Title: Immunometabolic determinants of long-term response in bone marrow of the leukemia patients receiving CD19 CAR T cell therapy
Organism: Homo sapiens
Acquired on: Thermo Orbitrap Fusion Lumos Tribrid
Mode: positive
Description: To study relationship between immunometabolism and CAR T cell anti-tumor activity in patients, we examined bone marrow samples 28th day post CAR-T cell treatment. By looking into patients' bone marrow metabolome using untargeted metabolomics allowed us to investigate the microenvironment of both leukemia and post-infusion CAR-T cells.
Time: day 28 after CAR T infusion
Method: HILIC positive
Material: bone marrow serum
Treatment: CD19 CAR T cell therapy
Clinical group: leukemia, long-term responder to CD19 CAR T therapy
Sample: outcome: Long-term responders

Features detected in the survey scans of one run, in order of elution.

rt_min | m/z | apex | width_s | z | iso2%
8.34 | 247.1667 | 5.2e5 | 66 | - | -
8.34 | 284.0094 | 2.2e5 | 8 | - | -
8.34 | 176.1282 | 2.1e5 | 4 | - | -
8.35 | 314.0849 | 6.1e5 | 3 | 1 | -
8.35 | 124.0869 | 6.0e5 | 7 | - | -
8.35 | 274.0923 | 5.1e5 | 3 | 1 | -
8.36 | 261.1446 | 1.2e6 | 3 | 1 | -
8.36 | 336.0667 | 3.6e5 | 3 | - | -
8.36 | 305.1087 | 3.0e5 | 3 | - | -
8.36 | 241.0233 | 1.9e5 | 24 | - | -
8.37 | 283.1265 | 3.8e5 | 3 | - | -
8.37 | 327.0905 | 2.4e5 | 3 | - | -
8.38 | 186.9954 | 1.2e6 | 8 | 1 | -
8.38 | 125.1073 | 8.9e5 | 16 | - | -
8.38 | 120.0655 | 7.0e5 | 5 | - | -
8.38 | 268.9985 | 5.1e5 | 7 | - | -
8.38 | 139.1230 | 3.2e5 | 30 | - | -
8.38 | 294.1338 | 1.9e5 | 29 | - | -
8.39 | 80.9478 | 2.0e5 | 8 | - | -
8.40 | 128.9534 | 3.9e5 | 6 | - | -
8.41 | 140.0019 | 7.9e5 | 7 | - | -
8.41 | 180.9784 | 2.9e5 | 8 | - | -
8.41 | 262.9816 | 2.3e5 | 7 | - | -
8.41 | 235.0667 | 2.2e5 | 3 | - | -
8.41 | 202.1801 | 1.8e5 | 57 | - | -
8.42 | 74.0964 | 1.1e6 | 21 | 1 | -
8.42 | 281.1133 | 4.9e5 | 4 | 1 | -
8.42 | 191.1027 | 4.2e5 | 4 | - | -
8.42 | 213.0846 | 1.9e5 | 4 | - | -
8.43 | 240.0728 | 8.6e5 | 2 | - | -
8.43 | 106.0862 | 7.6e5 | 29 | - | -
8.43 | 262.0548 | 6.0e5 | 3 | - | -
8.43 | 181.0285 | 5.1e5 | 25 | - | -
8.43 | 95.0603 | 3.3e5 | 5 | - | -
8.43 | 284.0366 | 2.0e5 | 2 | - | -
8.43 | 241.0674 | 1.7e5 | 3 | - | -
8.44 | 110.0712 | 7.6e5 | 2 | - | -
8.44 | 152.0376 | 2.4e5 | 5 | - | -
8.44 | 210.0171 | 1.7e5 | 2 | - | -
8.45 | 219.0853 | 1.5e6 | 2 | - | -
8.45 | 180.0768 | 1.0e6 | 3 | - | -
8.45 | 166.0533 | 8.8e5 | 4 | - | -
8.45 | 188.0352 | 4.9e5 | 4 | - | -
8.45 | 179.0927 | 4.0e5 | 4 | - | -
8.45 | 152.0819 | 3.2e5 | 4 | - | -
8.45 | 173.0922 | 1.7e5 | 3 | - | -
8.46 | 296.0661 | 1.9e6 | 3 | - | -
8.46 | 101.0709 | 1.7e6 | 2 | - | -
8.46 | 189.1234 | 5.2e5 | 3 | - | -
8.46 | 426.1612 | 4.2e5 | 2 | - | -
8.46 | 264.1189 | 3.3e5 | 3 | - | -
8.46 | 198.1003 | 2.0e5 | 2 | - | -
8.46 | 70.0225 | 1.9e5 | 2 | - | -
8.47 | 184.0733 | 1.8e6 | 3 | - | -
8.47 | 336.0874 | 8.7e5 | 2 | - | -
8.47 | 226.0840 | 5.7e5 | 3 | - | -
8.48 | 102.0549 | 1.3e6 | 3 | - | -
8.48 | 80.0495 | 8.7e5 | 4 | - | -
8.48 | 124.9997 | 7.3e5 | 3 | - | -
8.48 | 293.1457 | 6.7e5 | 3 | - | -
8.48 | 178.2892 | 4.7e5 | 3 | - | -
8.48 | 79.0416 | 4.6e5 | 4 | - | -
8.48 | 85.0284 | 3.8e5 | 3 | - | -
8.48 | 86.0964 | 3.6e5 | 100 | - | -
8.48 | 98.9841 | 3.1e5 | 3 | - | -
8.48 | 171.0625 | 2.4e5 | 8 | - | -
8.48 | 112.0393 | 2.2e5 | 3 | - | -
8.48 | 349.0654 | 1.9e5 | 5 | - | -
8.49 | 453.2457 | 2.6e5 | 3 | 2 | -
8.49 | 107.0603 | 2.2e5 | 3 | - | -
8.49 | 85.0414 | 2.2e5 | 3 | - | -
8.50 | 486.2193 | 2.1e5 | 4 | - | -
8.50 | 477.1615 | 1.7e5 | 5 | - | -
8.51 | 315.1276 | 1.5e6 | 6 | 1 | -
8.51 | 331.0925 | 5.8e5 | 7 | - | -
8.51 | 371.0471 | 2.8e5 | 6 | - | -
8.51 | 475.2271 | 1.9e5 | 4 | - | -
8.51 | 521.1259 | 1.7e5 | 7 | - | -
8.52 | 337.1095 | 1.6e6 | 5 | 1 | -
8.52 | 126.1365 | 1.3e6 | 3 | - | -
8.52 | 104.9923 | 8.0e5 | 2 | - | -
8.52 | 247.1289 | 2.8e5 | 4 | - | -
8.52 | 170.0553 | 1.8e5 | 6 | - | -
8.52 | 269.1108 | 1.6e5 | 3 | - | -
8.52 | 190.1187 | 6.6e5 | 3 | - | -
8.52 | 295.1289 | 2.7e5 | 3 | - | -
8.52 | 317.1108 | 2.0e5 | 2 | - | -
8.53 | 212.1006 | 1.2e6 | 3 | - | -
8.53 | 527.1421 | 9.3e5 | 5 | 1 | -
8.53 | 118.0862 | 9.1e5 | 8 | - | -
8.53 | 185.0324 | 5.4e5 | 7 | - | -
8.53 | 353.0745 | 3.3e5 | 8 | - | -
8.53 | 175.0826 | 2.2e5 | 3 | - | -
8.53 | 132.0655 | 2.1e5 | 8 | - | -
8.53 | 220.1082 | 1.9e5 | 12 | - | -
8.53 | 505.1603 | 1.9e5 | 4 | - | -
8.53 | 173.0921 | 1.8e5 | 5 | - | -
8.54 | 511.1742 | 4.6e5 | 3 | 1 | -
8.54 | 533.1564 | 2.8e5 | 4 | - | -
8.55 | 126.1365 | 1.4e6 | 5 | - | -
